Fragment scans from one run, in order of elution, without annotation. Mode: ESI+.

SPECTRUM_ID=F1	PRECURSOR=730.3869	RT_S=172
      m/z intensità
  70.0666        29
  98.0616        11
 101.0722         6
 115.0883        10
 126.0567        24
 127.0884        34
 129.1038        18
 130.0518         6
 147.0783        25
 155.0836        53
 157.0991        27
 167.1202        12
 185.0947        16
 186.0916         6
 186.1263         9
 195.1154        20
 198.1262        10
 226.1219        30
 227.1074         8
 244.1326       100
 245.1357        13
 252.1375        18
 266.1176        11
 283.1441        21
 283.1799        22
 323.1759         6
 331.1655        15
 349.1920         8
 380.2330        35
 381.2361         7
 477.2840        13
 496.2683        14
 504.2527        14
 504.5871        11
 585.3115         7
 662.3698         9
$$$$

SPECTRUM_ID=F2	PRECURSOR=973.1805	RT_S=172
      m/z intensità
  70.0667        18
 126.0567        23
 127.0883        47
 129.1042        13
 155.0836       100
 157.0994        38
 167.1200        11
 185.0944        22
 195.1153        20
 198.1263        11
 226.1215        33
 244.1327        48
 252.1377        42
 266.1172         9
 283.1441        27
 283.1799        19
 331.1656        10
 349.1914        20
 380.2338        41
 381.2375        10
 467.2659         9
 477.2845        18
 574.3418        10
 584.8121        13
 725.8818        17
 726.3829        11
 749.4002        10
 762.8904        21
 763.3903        19
 763.8938         9
 864.4638        10
 864.6650         9
 921.4867        15
 921.8187        17
 922.1536        16
 973.1786        55
$$$$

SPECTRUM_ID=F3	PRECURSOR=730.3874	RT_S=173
      m/z intensità
  70.0666        36
  98.0616        13
 101.0725         8
 115.0880        11
 126.0568        25
 127.0884        38
 129.1043        21
 130.0517         7
 147.0784        27
 155.0837        57
 157.0993        28
 167.1201        13
 185.0947        15
 186.1264         9
 195.1155        23
 198.1262        12
 226.1218        33
 227.1078         9
 244.1327       100
 245.1355        12
 252.1377        20
 266.1182        11
 283.1444        23
 283.1800        23
 323.1765         7
 331.1658        16
 349.1917        10
 380.2328        37
 381.2369         7
 420.2300         7
 477.2833        15
 496.2695        15
 504.2542        11
 504.5875        11
 536.6038         7
 662.3685        10
$$$$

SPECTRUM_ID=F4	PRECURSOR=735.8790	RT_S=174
      m/z intensità
  70.0665        56
  98.0616        21
 110.0726        11
 115.0887        20
 126.0568        51
 127.0886        69
 129.1041        43
 147.0787        16
 155.0837       100
 157.0990        50
 167.1207        26
 185.0944        27
 186.1268        24
 195.1151        38
 197.1051        11
 198.1263        20
 226.1223        54
 244.1327        61
 252.1376        30
 266.1184        19
 283.1440        38
 283.1800        52
 311.1389        10
 323.1759        14
 331.1659        12
 349.1910        13
 380.2337        62
 381.2364        16
 477.2850        24
 496.2691        27
 497.2682        10
 504.2525        18
 504.5870        16
 574.3385        11
 585.3097        11
 662.3685        16
$$$$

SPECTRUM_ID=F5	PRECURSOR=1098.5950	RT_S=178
      m/z intensità
  70.0694        29
 110.0770        18
 126.0606        20
 127.0924        17
 129.1084        18
 147.0845        13
 155.0896        38
 157.1047        19
 167.1266        14
 185.1023        17
 195.1233        22
 198.1354        13
 226.1299        52
 244.1412       100
 245.1441        15
 252.1481        13
 256.1000        16
 266.1321        15
 283.1544        31
 283.1910        16
 297.1691        12
 323.1882        12
 331.1791        20
 354.1950        18
 380.2491        43
 477.3068        18
 684.3373        18
 748.3726        18
 776.8792        16
 777.3843        14
 825.4105        13
1093.3561        15
1093.6018        13
1094.3469        14
1094.5945        12
1098.5928        91
$$$$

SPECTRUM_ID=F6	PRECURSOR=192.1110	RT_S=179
      m/z intensità
 106.0709         9
 107.0777        10
 108.0869        26
 122.0656         6
 132.0870         2
 134.0666        38
 135.0701         4
 138.0729         4
 139.0703         3
 149.0910        14
 150.0986        73
 151.1019         4
 164.0774         5
 174.0977         7
 181.0812        13
 182.0846         3
 192.1116       100
$$$$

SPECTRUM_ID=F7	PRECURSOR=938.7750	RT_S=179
      m/z intensità
  70.0686        21
  84.0487        14
 101.0757        16
 115.0935        16
 126.0604        24
 127.0925        47
 129.1083        22
 155.0895        83
 157.1051        24
 167.1257        17
 185.1010        19
 195.1235        17
 198.1321        22
 226.1293       100
 244.1416        42
 252.1461        29
 266.1263        19
 283.1544        43
 283.1899        27
 297.1715        24
 323.1858        15
 337.1671        14
 349.2039        15
 354.1935        35
 380.2129        17
 380.2478        30
 786.1235        27
 786.4561        37
 786.7909        25
 787.1246        16
 884.8427        19
 885.1737        42
 885.5103        27
 885.8446        21
 900.0085        18
 938.7812        38
$$$$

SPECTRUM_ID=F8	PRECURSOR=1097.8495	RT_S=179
      m/z intensità
  70.0681        28
 126.0616        21
 127.0936        16
 129.1087        16
 155.0901        39
 157.1041        21
 185.1017        27
 195.1233        25
 226.1299        65
 244.1417       100
 245.1418        16
 252.1495        14
 283.1542        28
 283.1864        17
 297.1701        20
 331.1791        19
 354.1949        16
 380.2097        14
 380.2479        35
 477.2969        14
 776.8812        16
 786.4517        21
 884.8441        19
 885.1808        14
 885.5109        24
 885.8397        15
 973.2326        15
 973.5579        18
1071.9493        18
1072.6217        15
1093.5938        23
1093.8501        29
1094.1029        24
1094.3506        33
1094.6007        17
1097.8474        35
$$$$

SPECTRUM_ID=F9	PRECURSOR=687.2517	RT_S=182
      m/z intensità
  70.0609        10
  86.0911         8
 115.0796         7
 126.0461         4
 127.0776         5
 129.0933         5
 133.0519        22
 136.0665       100
 137.0700         9
 155.0713         8
 157.0874         9
 198.1104         5
 226.1031        20
 230.0619         6
 231.0449         9
 233.0766         4
 248.0711        27
 249.0725         4
 249.1431        89
 250.1463        13
 251.0856        15
 277.1361        51
 278.1387        11
 279.0791        30
 280.0829         4
 283.1207         6
 283.1583         4
 380.1711         4
 392.1568         4
 393.1143         5
 394.0970         4
 411.1228        26
 412.1255         5
 440.1878         6
 555.2088         8
 687.2506        10
$$$$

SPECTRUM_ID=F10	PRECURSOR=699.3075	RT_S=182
      m/z intensità
  70.0610        45
  84.0392        13
 101.0645        14
 115.0792        27
 126.0467        12
 127.0781        15
 129.0939        12
 141.0925        16
 155.0710        23
 157.0867        55
 169.0860        17
 185.0798        29
 195.1000        16
 198.1100        25
 226.1034       100
 227.1061        12
 243.1295        17
 244.1130        17
 252.1175        10
 283.1221        29
 283.1573        13
 297.1355        18
 323.1497        16
 337.1278        18
 341.1600        23
 354.1526        33
 380.1693        17
 380.2007        17
 451.1989        14
 477.2160        11
 589.7736        16
 590.0253        20
 590.2753        14
 635.9662        19
 636.3008        19
 636.6347        10
$$$$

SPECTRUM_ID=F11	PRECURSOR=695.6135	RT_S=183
      m/z intensità
  70.0608        50
  84.0396        15
 101.0644        13
 115.0789        29
 126.0468        15
 127.0779        18
 129.0936        19
 141.0925        15
 155.0712        25
 157.0866        49
 169.0860        17
 185.0799        20
 186.1115        11
 195.1000        19
 198.1103        24
 226.1037       100
 227.1054        12
 243.1291        17
 244.1130        23
 252.1175        11
 266.0965        12
 283.1209        32
 283.1565        17
 297.1360        20
 323.1503        14
 337.1275        16
 340.1746        11
 341.1592        23
 354.1531        28
 380.1692        15
 380.2004        17
 451.2023        11
 590.0251        11
 635.9649        12
 636.2974        15
 662.3167        11
$$$$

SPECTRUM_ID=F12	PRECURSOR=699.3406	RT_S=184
      m/z intensità
  70.0642        43
  84.0433        12
 101.0689        15
 115.0843        28
 126.0523        16
 127.0842        17
 129.0998        12
 141.0993        15
 155.0780        26
 157.0940        49
 167.1149        11
 169.0936        16
 185.0885        22
 186.1199        10
 195.1086        15
 198.1196        22
 226.1135       100
 227.1167        13
 243.1400        16
 244.1238        16
 266.1077        11
 283.1344        30
 283.1699        14
 297.1490        16
 323.1655        15
 337.1438        15
 341.1755        21
 354.1706        29
 380.1868        15
 380.2184        15
 451.2200        14
 589.8005        10
 590.0527        18
 590.3032        11
 635.9943        15
 636.3302        15
$$$$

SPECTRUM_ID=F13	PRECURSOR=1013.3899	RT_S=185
      m/z intensità
  70.0668        22
 115.0888        19
 126.0581        11
 127.0886        17
 129.1047        18
 155.0845        37
 157.1007        18
 185.0958        11
 195.1165        11
 198.1267        23
 226.1229       100
 227.1259        13
 243.1509        15
 244.1330        29
 252.1381        17
 266.1176        12
 283.1446        19
 283.1815        15
 297.1615        31
 337.1584        21
 341.1892        26
 354.1837        43
 380.1983        11
 380.2361        21
 451.2748        44
 791.4500        10
 804.1888        19
 804.4377        16
 804.6902        12
 937.5200        11
 972.8670        25
 973.2001        45
 973.5340        34
 973.8701        20
 974.2041        16
 996.8809        12
$$$$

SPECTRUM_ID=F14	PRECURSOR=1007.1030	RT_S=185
      m/z intensità
  70.0668        19
 115.0885        18
 126.0575        10
 127.0889        11
 129.1047        15
 155.0849        17
 157.1001        18
 185.0949        13
 186.1276        10
 195.1163        14
 198.1272        19
 226.1222       100
 227.1262        12
 243.1490        18
 244.1329        17
 252.1393        11
 283.1450        19
 283.1826        16
 297.1600        31
 337.1584        19
 341.1874        22
 354.1828        49
 355.1877        14
 380.2016        11
 380.2354        19
 451.2729        34
 803.9370        10
 804.1924        18
 804.4377        21
 972.8653        27
 973.1990        39
 973.5337        31
 973.8676        21
 974.1996        12
 996.5430        10
 996.8749        11
$$$$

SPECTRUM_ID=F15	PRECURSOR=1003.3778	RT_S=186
      m/z intensità
  70.0666        18
 101.0728        11
 115.0890        23
 126.0566        10
 127.0883         9
 129.1047        30
 155.0839        16
 157.1007         9
 195.1165        10
 198.1277        23
 226.1227       100
 227.1241        14
 243.1488        15
 244.1338        19
 266.1177        11
 283.1457        20
 283.1810        21
 297.1616        32
 337.1571        18
 341.1883        19
 354.1831        50
 380.2049         9
 380.2352        17
 451.2737        29
 461.2224        10
 804.1923        18
 804.4398        11
 804.6885        11
 915.0087        10
 915.5106        10
 972.8631        18
 973.1962        39
 973.5292        30
 973.8716        14
 996.5348         8
 996.8799         8
$$$$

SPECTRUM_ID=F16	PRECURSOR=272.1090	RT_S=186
      m/z intensità
 103.0559        11
 110.0732         4
 125.0161         8
 130.0656         4
 131.0747        39
 132.0808         4
 139.0331       100
 140.0378         7
 141.0310        30
 146.0612         8
 147.0705        29
 166.0438        20
 167.0284        12
 167.0515        13
 168.0415         9
 168.0631        11
 169.0271         6
 171.1053         4
 182.0391        23
 184.0358        16
 185.0381         3
 196.0547         5
 206.0769        10
 207.0809         4
 208.0565         3
 224.0884        11
 254.0991        78
 255.1015        13
 256.0963        19
 257.0980         4
$$$$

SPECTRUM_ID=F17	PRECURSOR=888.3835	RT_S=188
      m/z intensità
 133.0626         5
 136.0775        20
 202.0850        58
 203.0877         4
 226.1215         5
 248.0909        12
 249.1626        10
 277.1582        12
 279.1010         8
 320.1289         7
 337.1546         9
 365.1501       100
 366.1528        18
 367.1555         3
 392.1871         5
 411.1560        20
 412.1581         4
 433.2136         7
 450.2389         8
 460.2239         3
 461.2095         7
 478.2352        37
 479.2376        11
 524.2407        11
 555.2524         4
 596.2789         3
 613.3050         5
 624.2749         4
 641.2991        15
 642.3007         6
 687.3052         5
 756.3279         7
 757.3296         3
 888.3831        25
$$$$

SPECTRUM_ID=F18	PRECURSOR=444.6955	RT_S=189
      m/z intensità
  86.0972         4
  87.0575         8
  88.0408        10
 110.0724         3
 115.0518        10
 119.0508         6
 133.0631        18
 136.0775       100
 137.0816         7
 157.0630        19
 167.0475         4
 171.0409         5
 174.0899        14
 184.0724         3
 185.0578        19
 202.0848        64
 203.0852         6
 230.0819         4
 231.0636         8
 233.0918         3
 248.0915         4
 249.1653         6
 250.1214         5
 251.1055         4
 279.0997         5
 320.1277        10
 365.1496        13
 366.1538         4
$$$$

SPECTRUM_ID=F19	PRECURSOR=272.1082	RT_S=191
      m/z intensità
  70.0655         5
  88.0761         4
 103.0566        14
 110.0732         5
 120.0822         4
 125.0172         7
 131.0039         4
 131.0497         4
 131.0747        42
 132.0082         6
 132.0565         4
 132.0832         4
 139.0322       100
 140.0365        10
 141.0304        16
 146.0651         7
 147.0692        18
 166.0432        23
 167.0276        28
 168.0384         6
 168.0587         6
 171.1050         7
 178.0432         3
 182.0388        45
 183.0415         5
 183.1500         4
 184.0347         8
 184.0529         6
 196.0538         5
 196.0800         7
 206.0750        25
 207.0765         4
 224.0880         6
 254.0969        81
 255.0983         8
 256.0925        20
$$$$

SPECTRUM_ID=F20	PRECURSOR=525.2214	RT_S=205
      m/z intensità
  84.0819         3
  88.0369         3
 110.0706         4
 120.0847         4
 129.1065         4
 133.0616        20
 136.0764        97
 137.0789         7
 144.0836         4
 146.0614         5
 159.0934         4
 171.0412         7
 185.0592         7
 188.0714        17
 203.0670         6
 205.1024         3
 213.0503         8
 230.0760         8
 231.0632        22
 248.0874        11
 250.1453       100
 251.1491        13
 278.1407        22
 280.1051         3
 507.2590         4
$$$$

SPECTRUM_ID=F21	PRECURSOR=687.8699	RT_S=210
      m/z intensità
  70.0663         7
 136.0746         2
 155.0851         2
 167.1227         2
 195.1160         2
 226.1213         2
 229.1554        11
 230.1611         2
 240.1483         2
 244.1324         2
 252.1353         2
 268.1419         5
 269.1445         2
 286.1765         4
 297.1586         2
 304.1784         2
 310.1613         2
 358.1895         3
 383.2298         2
 425.7196         2
 434.2334         4
 434.7354         2
 448.2359         2
 462.2579         2
 476.2452         2
 480.2809        16
 481.2821         4
 496.7519         4
 497.2593         3
 545.7876         2
 573.7977         2
 618.3115         3
 631.3210         8
 631.8232         5
 632.3321         2
 687.8682       100
$$$$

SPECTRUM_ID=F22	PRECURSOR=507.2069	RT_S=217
      m/z intensità
  97.0649        42
 133.0609        13
 136.0761        40
 137.0787         4
 171.0387         4
 185.0572         5
 188.0667         3
 213.0500         6
 230.0756         7
 231.0620        12
 232.1331       100
 233.1372        16
 248.0886        13
 260.1295        13
$$$$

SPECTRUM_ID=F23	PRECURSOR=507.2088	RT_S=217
      m/z intensità
  84.0791         3
  88.0393         5
  97.0647        60
  98.0682         6
 133.0610        14
 136.0759        52
 137.0770         6
 171.0394         7
 185.0566         8
 188.0660         5
 196.0284         3
 213.0499         7
 231.0612        15
 232.1334       100
 233.1353        14
 248.0874        13
 260.1299        14
$$$$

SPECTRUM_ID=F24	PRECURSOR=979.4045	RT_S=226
      m/z intensità
  86.0963        74
 157.0958        19
 167.0806        30
 168.0571        18
 185.0918        49
 203.1394       100
 226.0816        19
 242.1304        33
 244.0904        17
 254.1134        34
 280.1656        49
 298.1772        37
 310.2107        23
 311.1740        15
 339.1677        22
 383.2657        22
 385.2080        16
 411.2586        21
 425.2347        29
 453.2120        26
 500.3083        72
 501.3096        19
 524.3070        30
 528.3374        17
 582.2549        56
 587.3383        22
 609.3197        15
 637.3931        17
 697.2765        25
 796.3504        16
 812.7911        19
 818.3277        21
 869.3330        19
 869.8311        17
 934.8873        19
 935.3831        16
$$$$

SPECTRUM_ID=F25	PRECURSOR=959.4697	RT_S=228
      m/z intensità
  70.0649         3
  86.0971         4
 143.1173         3
 183.1490        23
 189.1237         6
 211.1445        23
 212.1467         4
 286.1764       100
 287.1790        15
 385.2423         5
 858.4042         6
 858.9045         5
$$$$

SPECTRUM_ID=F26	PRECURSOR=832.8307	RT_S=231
      m/z intensità
  70.0663         6
  86.0964         3
 129.1011         5
 136.0756         5
 187.1090        20
 215.1018         6
 229.1550       100
 230.1572        15
 245.0797         5
 272.1238         5
 272.1707        14
 339.2063         3
 340.1571         3
 409.1732         4
 412.1855         3
 442.1626         3
 455.1781        11
 513.2337         3
 540.1383         5
 541.2220         7
 616.3327         5
 640.2980         5
 681.2358         3
 699.2410         5
 700.2557         3
 755.3152         3
 819.4319         3
$$$$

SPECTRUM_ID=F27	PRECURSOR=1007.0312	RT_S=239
      m/z intensità
  70.0670         4
 110.0695         3
 136.0738         5
 138.0548         4
 186.0776         5
 197.1242         3
 204.0867        11
 210.1221         3
 216.0996         3
 226.1173        14
 227.1015         4
 244.1298         6
 257.1268         3
 263.1432         8
 264.1434         3
 355.1636         7
 366.1447         3
 389.1742         3
 585.3156        11
 586.3050         5
 614.2972         5
 758.3856         8
 826.3739         6
 856.4273         3
 862.4496         5
 998.0375         3
1004.9690         7
1005.2104         9
1005.4703        31
1007.0290       100
$$$$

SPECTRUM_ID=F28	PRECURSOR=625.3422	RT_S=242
      m/z intensità
 477.9880         5
 540.0061        12
 558.0178         5
 622.0285       100
 623.0311        27
$$$$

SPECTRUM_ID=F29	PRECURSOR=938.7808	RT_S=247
      m/z intensità
  70.0657        13
  84.0462         6
  86.0951         5
 130.0466         5
 136.0737         6
 147.0772        11
 155.0799         6
 204.0862         7
 211.1428        11
 226.1200        33
 227.1040        11
 244.1297       100
 245.1308        11
 261.1256        19
 337.1476         9
 354.1783         5
 355.1624        17
 366.1415         5
 374.2075         6
 389.1846        24
 390.1871         6
 443.2891         8
 504.2638         6
 530.3150         5
 560.2538         7
 565.2994        10
 586.3041         8
 599.3203         6
 614.2933         7
 615.2920         8
 632.3020         9
 656.2723         5
 728.3610         8
 729.3607         5
 777.3704         5
 857.4036         9
$$$$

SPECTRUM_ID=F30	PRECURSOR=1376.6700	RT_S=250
      m/z intensità
 136.0767        11
 226.1179        15
 265.1178        11
 267.1333        22
 292.1294        13
 389.1827        15
 517.2403        13
 535.7812        12
 558.2554        12
 645.2988        11
 694.3522        12
 694.8508        11
 758.3801        57
 758.8786        47
 759.3813        21
 842.4414        15
 842.9443        17
 856.4397       100
 856.9407        96
 857.4412        56
 857.9440        20
1033.5165        26
1034.0179        27
1034.5201        16
1074.4906        28
1075.4927        19
1138.5837        12
1139.0911        15
1220.1138        34
1220.6184        53
1221.1201        34
1221.6202        16
1222.1287        11
1333.1714        15
1333.6805        13
1376.6713        49
$$$$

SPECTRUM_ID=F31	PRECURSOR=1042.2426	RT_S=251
      m/z intensità
  71.0678         8
 101.0703         8
 128.9853        26
 136.0744        15
 167.0862        52
 168.0886         8
 169.1333        10
 204.0863         9
 226.1209        11
 227.1012         8
 233.1295         5
 244.1331         8
 278.1528         6
 296.0723       100
 297.0746        19
 355.1571         6
 389.1832         6
 420.1833         7
 433.9640         6
 506.2570         5
 564.7783         6
 694.3386         7
 694.8451         5
 758.3679         5
 842.9425         6
 843.9681         5
 855.8972         5
 856.4308         7
 856.9514         9
 857.4403        10
 879.7591         5
 969.4794         6
1033.5354         8
1034.5244        10
1039.5896         5
1042.2485        15
$$$$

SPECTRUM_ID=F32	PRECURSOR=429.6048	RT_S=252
      m/z intensità
 145.9583         6
 152.0621        10
 152.9974         6
 163.9693         3
 165.0699        10
 166.0769         5
 167.0858       100
 168.0893        15
 171.0084         5
 176.9406        10
 194.9519         5
 233.9443        11
 250.9469         5
 251.9544         8
 330.0477         5
$$$$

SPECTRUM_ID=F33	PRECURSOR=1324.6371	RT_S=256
      m/z intensità
 101.0714        18
 136.0760        22
 169.1341        16
 211.1451        21
 226.1191        42
 265.1181        31
 267.1340        54
 292.1319        20
 355.1619       100
 356.1659        18
 389.1833        58
 420.1875        20
 430.1969        30
 517.2449        20
 558.2557        20
 565.2973        38
 614.2924        27
 645.3007        19
 680.3264        24
 680.8336        22
 728.3640        41
 728.8571        17
 729.3635        22
 778.3873        64
 778.8883        50
 779.3884        26
 955.4651        35
 955.9682        26
 956.4669        16
1061.0344        17
1074.4895        58
1075.4893        44
1076.4991        16
1142.0637        43
1142.5701        42
1143.0677        36
$$$$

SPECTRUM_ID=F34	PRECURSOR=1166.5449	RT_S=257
      m/z intensità
 101.0718        25
 136.0757        86
 166.0874        26
 183.1497        30
 211.1426        30
 226.1186       100
 233.1285        18
 237.1235        21
 244.1272        20
 261.1234        19
 265.1187        44
 267.1342        88
 268.1385        19
 292.1297        26
 337.1541        17
 355.1628        82
 374.2070        39
 389.1824        74
 420.1858        23
 517.2419        42
 558.2534        19
 565.2963        30
 614.2905        61
 645.3035        27
 686.3071        18
 728.3633        45
 758.3193        19
 777.3569        17
 886.3688        39
 887.3775        29
 905.9316        17
1074.4865        47
1075.5035        24
1082.4976        78
1083.4985        59
1084.4923        19
$$$$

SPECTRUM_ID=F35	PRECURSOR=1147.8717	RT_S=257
      m/z intensità
 120.0803        19
 136.0752        94
 166.0875        29
 183.1496        33
 198.1229        16
 211.1437        39
 226.1189        79
 227.1030        24
 233.1287        19
 237.1246        16
 244.1293        26
 265.1191        29
 267.1351        73
 279.1346        48
 292.1307        31
 355.1603        69
 374.2120        36
 389.1828       100
 390.1846        23
 430.1952        28
 517.2449        35
 518.2396        18
 558.2616        16
 614.2944        62
 615.2903        26
 645.2969        21
 728.3600        25
 808.3629        16
 829.3567        31
 830.3534        15
 876.9221        16
 953.4737        16
1025.4723        68
1026.4790        53
1074.4847        33
1075.4966        19
$$$$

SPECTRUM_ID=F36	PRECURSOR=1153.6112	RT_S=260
      m/z intensità
  70.0653         5
 126.0559         4
 167.1187         4
 195.1125         5
 264.1710         3
 279.1343       100
 280.1377        18
 544.2768         8
 545.2774         4
 641.3264         4
 662.3662         4
 662.8656         4
 663.3636         3
 714.3823         3
 785.0742         4
 818.1002         5
 835.4307        10
 836.4382         7
 837.4459         4
 850.4459         5
 875.4638         4
 875.9703         4
 885.4732         5
 885.9771         4
 933.9990         5
 934.4943         5
 935.0047         3
 940.5110         4
 941.0203         4
 982.5293         7
 983.0270         9
 983.5307         4
1079.5775        12
1080.0771        16
1080.5812         8
1081.0801         5
$$$$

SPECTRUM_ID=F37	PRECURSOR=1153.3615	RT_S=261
      m/z intensità
  70.0646         4
 120.0820         4
 126.0547         5
 167.1180         5
 264.1727         4
 279.1343       100
 280.1354        20
 302.1519         4
 544.2803         7
 545.2756         4
 641.3312         4
 662.3647         8
 662.8645         5
 714.3806         4
 784.7438         4
 785.0726         4
 817.7661         4
 818.0970         5
 818.4316         5
 835.4325        10
 836.4320         5
 837.4417         5
 850.4411         4
 875.4584         6
 875.9676         7
 885.4708         6
 885.9793         5
 934.4908         4
 941.0232         4
 982.5239         9
 983.0219         8
 983.5338         5
1079.5814         8
1080.0776        18
1080.5798        11
1081.0886         6
$$$$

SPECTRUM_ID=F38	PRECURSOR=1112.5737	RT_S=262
      m/z intensità
  70.0664         2
 126.0549         3
 155.0821         2
 167.1178         3
 195.1139         2
 217.1354         3
 264.1696         2
 274.0887         2
 279.1348         6
 376.1876        18
 377.1911         6
 473.2387        23
 474.2407         8
 570.2952        14
 571.2959         4
 667.3490        13
 668.3485         5
 714.3801         6
 714.8745         4
 764.4077         3
 817.7635         4
 818.0960         4
 818.4276         4
 825.4216         2
 825.7585         2
 850.1057         2
 850.4397         3
 850.7807         4
 861.4514        15
 862.4553         9
 875.9627         3
1104.5785         3
1104.9264         2
1105.2450         5
1105.5778         3
1112.5709       100
$$$$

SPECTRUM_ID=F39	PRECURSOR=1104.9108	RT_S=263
      m/z intensità
  70.0650         9
 167.1177        14
 195.1134        17
 217.1358         9
 264.1709        16
 274.1535         7
 279.1342        28
 331.1731         7
 376.1872        93
 377.1898        26
 473.2407       100
 474.2422        37
 475.2444        10
 570.2903        58
 571.2958        20
 667.3456        49
 668.3464        22
 714.3861        18
 714.8816         9
 764.3932         9
 784.7389         7
 785.0733        10
 785.4053         9
 817.7650        17
 818.0954        22
 818.4306        16
 850.1125        11
 850.4454        16
 850.7829        14
 861.4525        59
 862.4523        35
 863.4519         9
 875.4602        12
 875.9688        15
 876.4597         8
1104.9102        14
$$$$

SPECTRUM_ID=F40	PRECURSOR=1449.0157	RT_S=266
      m/z intensità
 226.1191         3
 264.1711         3
 341.1828         4
 420.2246         4
 438.2356        20
 439.2386         5
 517.2780         3
 535.2883        35
 536.2919        10
 614.3306        14
 615.3333         5
 632.3412        25
 633.3434         9
 729.3936       100
 730.3966        41
 731.4000        10
 876.4623        11
 877.4638         6
1258.6694         4
1259.0021         9
1259.3376        10
1259.6708         7
1260.0057         5
1444.4354         3
1444.7715         4
1445.1028         3
1449.0184         4
$$$$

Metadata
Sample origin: Homo sapiens
MS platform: maXis
Preparation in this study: Saliva extracted with standard methanol extraction; C18 reversed-phase UHPLC, Bruker maXis Impact, positive mode LC-MS/MS, 12 min gradient.
This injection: time: time point 5; material: saliva; extract: methanol
Title: SEED - Saliva Metabolomics
